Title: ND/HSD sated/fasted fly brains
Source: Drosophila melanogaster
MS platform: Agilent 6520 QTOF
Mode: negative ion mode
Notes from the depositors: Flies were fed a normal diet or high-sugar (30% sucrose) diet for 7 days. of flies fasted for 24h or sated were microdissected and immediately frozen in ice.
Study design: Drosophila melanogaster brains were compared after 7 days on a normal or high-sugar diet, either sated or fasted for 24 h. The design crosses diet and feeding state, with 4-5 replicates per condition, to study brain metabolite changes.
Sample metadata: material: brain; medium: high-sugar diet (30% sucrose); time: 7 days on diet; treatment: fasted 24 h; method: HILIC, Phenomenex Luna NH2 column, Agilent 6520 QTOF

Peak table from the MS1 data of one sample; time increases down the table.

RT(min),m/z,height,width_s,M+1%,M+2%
15.92,305.937,9.1e2,14,-,-
15.92,847.108,7.8e2,7,-,-
15.92,152.932,7.3e2,32,-,-
15.92,301.972,7.0e2,14,-,-
15.94,397.985,1.2e3,11,-,-
15.94,317.945,9.1e2,14,-,-
15.94,369.010,8.7e2,11,-,-
15.94,390.992,7.8e2,9,-,-
15.94,339.027,7.2e2,10,-,-
15.94,325.018,6.3e2,23,-,-
15.96,102.056,7.8e2,16,-,-
15.97,223.994,1.4e3,14,-,-
15.97,230.859,7.4e2,6,-,-
16.06,115.076,6.9e2,33,-,-
16.06,247.042,6.8e2,20,-,-
16.12,308.835,6.6e2,26,-,-
16.14,249.025,8.6e2,9,-,-
16.14,270.924,7.8e2,9,-,-
16.14,137.939,6.6e2,9,-,-
16.16,188.903,1.8e3,73,-,-
16.16,131.082,9.1e2,48,-,-
16.17,984.002,6.6e2,29,-,-
16.19,247.046,7.7e2,28,-,-
16.21,156.944,1.3e3,31,-,-
16.21,288.912,6.5e2,7,-,-
16.22,174.057,6.8e2,27,-,-
16.24,234.921,1.6e3,26,-,-
16.24,192.955,7.8e2,8,-,-
16.29,114.926,1.8e3,108,-,-
16.29,270.877,1.6e3,25,-,-
16.29,396.861,7.2e2,22,-,-
16.29,156.911,6.7e2,9,-,-
16.32,257.925,7.2e2,9,-,-
16.32,192.951,7.0e2,12,-,-
16.36,196.906,8.8e2,9,-,-
16.37,254.877,9.2e2,16,-,-
16.41,310.901,1.6e3,10,-,-
16.41,227.201,8.7e2,10,-,-
16.42,270.931,9.6e2,19,-,-
16.42,274.879,9.3e2,12,-,-
16.44,691.972,6.4e2,35,-,-
16.46,269.065,1.3e3,18,-,-
16.47,293.891,6.9e2,28,-,-
16.49,150.941,1.2e3,21,-,-
16.49,212.907,9.7e2,12,-,-
16.52,190.899,8.7e2,44,-,-
16.54,140.938,1.3e3,60,-,-
16.54,1030.013,7.1e2,73,-,-
16.57,192.902,1.9e3,121,-,-
16.57,248.870,1.2e3,46,-,-
16.57,122.968,9.4e2,13,-,-
16.57,396.860,8.2e2,8,-,-
16.59,236.862,1.8e3,34,-,-
16.59,192.953,7.8e2,32,-,-
16.61,156.985,7.6e2,13,-,-
16.62,190.902,1.0e3,8,-,-
16.64,214.916,1.1e3,20,-,-
16.64,204.912,1.1e3,46,-,-
16.67,247.046,7.5e2,9,-,-
16.72,269.068,7.8e2,8,-,-
16.72,983.995,7.4e2,11,-,-
16.76,270.879,1.5e3,25,-,-
16.76,176.928,6.9e2,8,-,-
16.77,150.939,1.2e3,15,-,-
16.77,230.859,8.2e2,56,-,-
16.77,283.263,7.3e2,23,-,-
16.77,253.020,6.6e2,54,-,-
16.81,248.870,1.5e3,41,-,-
16.81,176.982,1.2e3,18,-,-
16.81,294.887,1.1e3,27,-,-
16.81,308.835,7.2e2,21,-,-
16.81,134.935,6.8e2,41,-,-
16.81,198.956,6.7e2,16,-,-
16.82,293.081,1.8e3,11,-,-
16.82,143.107,9.9e2,48,-,-
16.82,168.041,8.6e2,27,-,-
16.86,182.058,6.9e2,16,-,-
16.87,242.079,7.3e2,15,-,-
16.89,217.084,1.6e3,12,-,-
16.89,194.938,1.3e3,73,-,-
16.91,247.041,6.5e2,11,-,-
16.96,270.928,7.9e2,11,-,-
16.97,150.936,1.2e3,9,-,-
16.97,325.019,7.2e2,24,-,-
16.97,247.045,6.8e2,17,-,-
16.99,176.045,1.1e3,60,-,-
16.99,412.821,9.2e2,23,-,-
16.99,312.899,9.0e2,26,-,-
17.02,275.107,8.6e2,14,-,-
17.02,60.994,7.7e2,32,-,-
17.02,483.004,6.6e2,6,-,-
17.04,208.071,6.9e2,27,-,-
17.07,152.929,6.4e2,12,-,-
17.09,691.976,8.6e2,61,-,-
17.14,138.938,1.8e3,9,-,-
17.14,274.881,1.3e3,33,-,-
17.16,325.017,7.1e2,33,-,-
17.16,311.898,6.4e2,10,-,-
17.17,247.041,9.5e2,22,-,-
17.17,174.059,7.3e2,17,-,-
